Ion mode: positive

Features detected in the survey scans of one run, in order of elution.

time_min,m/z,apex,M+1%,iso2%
7.26,169.981,1.9e1,-,-
7.26,114.972,1.5e1,-,-
7.26,102.024,8.1e0,-,-
7.26,149.960,9.1e0,-,-
7.27,140.999,1.0e1,-,-
7.28,141.963,4.5e1,-,-
7.28,303.887,1.1e1,-,-
7.28,116.973,4.1e0,-,-
7.29,114.020,3.0e0,-,-
7.30,117.935,1.0e1,-,-
7.30,101.512,5.1e0,-,-
7.31,100.511,1.4e1,-,-
7.31,117.964,6.1e0,-,-
7.31,171.993,1.8e1,-,-
7.31,156.968,1.7e1,-,-
7.31,110.523,4.1e0,-,-
7.34,226.184,1.8e1,-,-
7.36,158.002,1.8e1,-,-
7.36,117.968,1.2e1,-,-
7.37,241.893,1.9e1,-,-
7.37,231.056,9.0e0,-,-
7.37,128.028,3.0e0,-,-
7.37,159.967,2.1e1,-,-
7.37,160.967,4.1e0,-,-
7.39,127.042,1.1e1,-,-
7.39,125.975,5.1e0,-,-
7.40,139.988,1.6e1,-,-
7.40,111.520,1.5e1,-,-
7.40,124.955,7.1e0,-,-
7.41,111.985,2.8e1,-,-
7.42,143.041,5.2e0,-,-
7.42,552.323,5.1e0,-,-
7.42,110.019,2.5e1,-,-
7.42,115.966,2.0e1,-,-
7.42,113.016,8.1e0,-,-
7.42,433.108,5.1e0,-,-
7.44,241.886,2.0e1,-,-
7.44,112.964,1.5e1,-,-
7.44,112.520,1.0e1,-,-
7.45,169.982,1.9e1,-,-
7.45,158.004,1.8e1,-,-
7.45,102.018,9.1e0,-,-
7.45,299.911,4.1e0,-,-
7.45,147.972,4.1e0,-,-
7.46,145.934,1.3e1,-,-
7.46,102.013,1.2e1,-,-
7.46,130.008,8.4e0,-,-
7.48,117.959,1.4e1,-,-
7.48,147.117,3.7e1,-,-
7.49,323.086,4.4e1,-,-
7.49,283.070,2.8e1,-,-
7.50,238.070,2.6e1,-,-
7.51,100.013,1.0e1,-,-
7.51,138.986,3.0e0,-,-
7.54,712.405,2.5e1,-,-
7.54,171.100,1.8e1,-,-
7.54,133.101,1.6e1,-,-
7.55,683.471,4.3e1,-,-
7.55,508.373,1.8e1,-,-
7.55,214.166,1.3e1,-,-
7.55,768.342,1.1e1,-,-
7.55,882.497,1.0e1,-,-
7.56,177.132,4.5e1,-,-
7.56,267.072,3.1e1,-,-
7.56,167.146,2.2e1,-,-
7.56,154.988,1.5e1,-,-
7.56,384.161,1.1e1,-,-
7.56,594.295,9.1e0,-,-
7.57,348.279,3.2e1,-,-
7.57,135.120,1.9e1,-,-
7.57,184.992,1.6e1,-,-
7.57,211.142,1.4e1,-,-
7.57,195.589,1.1e1,-,-
7.58,612.300,4.4e1,47,-
7.58,286.971,1.0e1,-,-
7.58,216.096,3.0e0,-,-
7.58,125.966,3.0e0,-,-
7.59,145.926,1.2e1,-,-
7.59,258.892,9.1e0,-,-
7.59,136.124,6.1e0,-,-
7.59,171.998,1.7e1,-,-
7.59,156.969,1.6e1,-,-
7.60,110.018,2.2e1,-,-
7.60,139.997,1.3e1,-,-
7.60,111.523,1.0e1,-,-
7.60,153.012,4.4e0,-,-
7.61,111.983,2.3e1,-,-
7.61,154.994,1.8e1,-,-
7.61,301.257,1.3e1,-,-
7.61,175.071,7.1e0,-,-
7.62,112.517,6.1e0,-,-
7.64,788.345,6.1e0,-,-
7.64,596.318,2.3e1,-,-
7.64,718.413,1.7e1,-,-
7.65,135.117,3.9e1,-,-
7.65,182.979,1.6e1,-,-
7.65,866.411,1.4e1,-,-
7.65,111.082,9.1e0,-,-
7.65,507.387,6.1e0,-,-
7.66,133.104,3.5e1,-,-
7.66,119.087,3.2e1,-,-
7.66,487.227,3.1e1,-,-
7.66,486.240,2.5e1,-,-
7.66,105.071,2.2e1,-,-
7.66,123.082,1.3e1,-,-
7.66,751.319,1.1e1,-,-
7.66,143.963,1.0e1,-,-
7.66,250.062,8.1e0,-,-
7.67,100.507,1.6e1,-,-
7.70,154.987,1.7e1,-,-
7.70,958.209,7.1e0,-,-
7.70,125.100,4.1e0,-,-
7.71,280.097,2.4e1,-,-
7.74,134.114,3.0e0,-,-
7.75,171.994,1.4e1,-,-
7.75,158.002,1.5e1,-,-
7.77,156.970,1.3e1,-,-
7.78,154.994,2.4e1,-,-
7.78,129.955,5.1e0,-,-
7.78,102.508,4.1e0,-,-
7.79,111.983,2.5e1,-,-
7.80,145.934,1.3e1,-,-
7.80,160.968,8.1e0,-,-
7.80,112.517,6.1e0,-,-
7.80,169.980,2.0e1,-,-
7.80,100.014,7.1e0,-,-
7.80,552.346,5.1e0,-,-
7.81,101.019,5.1e0,-,-
7.82,100.507,1.6e1,-,-
7.82,172.001,1.5e1,-,-
7.83,159.969,1.2e1,-,-
7.83,488.248,4.1e0,-,-
7.86,111.522,1.4e1,-,-
7.86,126.969,1.0e1,-,-
7.86,182.981,1.7e1,-,-
7.86,158.005,1.6e1,-,-
7.87,171.997,2.0e1,-,-
7.87,169.975,1.8e1,-,-
7.87,112.522,8.1e0,-,-
7.88,112.018,3.8e1,-,-
7.88,147.965,4.1e0,-,-
7.89,680.266,2.9e1,-,-
7.89,110.017,2.6e1,-,-
7.89,505.288,2.4e1,-,-
7.89,679.266,2.3e1,-,-
7.89,682.284,2.1e1,-,-
7.89,623.271,1.1e1,-,-
7.90,513.291,3.8e1,-,-
7.90,302.256,3.4e1,-,-
7.90,569.327,2.2e1,-,-
7.90,312.122,1.8e1,-,-
7.90,273.231,1.3e1,-,-
7.91,532.305,3.8e1,-,-
7.91,641.259,2.1e1,-,-
7.91,680.283,1.8e1,-,-
7.91,143.957,1.2e1,-,-
7.91,159.967,1.8e1,-,-
7.91,116.976,4.1e0,-,-
7.92,547.306,3.6e1,-,-
7.92,100.511,2.1e1,-,-
7.92,529.280,2.1e1,-,-
7.92,313.118,7.1e0,-,-
7.92,149.955,6.1e0,-,-
7.93,608.323,1.3e1,-,-
7.96,110.020,2.6e1,-,-
7.96,312.119,1.2e1,-,-
7.97,158.001,1.5e1,-,-
7.97,273.222,1.0e1,-,-
7.97,100.009,6.1e0,-,-
7.97,241.886,1.7e1,-,-
7.98,127.041,7.1e0,-,-
7.99,680.272,3.0e1,-,-
7.99,159.966,2.1e1,-,-
7.99,505.276,1.4e1,-,-
8.01,283.249,2.6e1,-,-
8.01,184.991,1.4e1,-,-
8.01,637.255,1.3e1,-,-
8.02,607.316,2.6e1,-,-
8.02,642.245,5.1e0,-,-
8.02,101.510,6.1e0,-,-
8.02,109.024,5.1e0,-,-
8.03,110.022,2.8e1,-,-
8.03,102.128,5.5e0,-,-
8.03,144.985,5.1e0,-,-
8.04,158.005,1.8e1,-,-
8.04,485.288,1.3e1,-,-
8.06,223.993,8.1e0,-,-
8.06,112.515,6.1e0,-,-
8.06,259.881,3.0e0,-,-
8.07,169.978,2.2e1,-,-
8.07,100.509,2.2e1,-,-
8.07,126.961,9.1e0,-,-
8.08,159.967,1.8e1,-,-
8.08,158.007,1.6e1,-,-
8.09,145.932,1.4e1,-,-
8.09,149.023,1.2e1,-,-
8.09,199.995,7.2e0,-,-
8.09,112.519,7.1e0,-,-
8.10,115.966,2.1e1,-,-
8.10,147.967,7.1e0,-,-
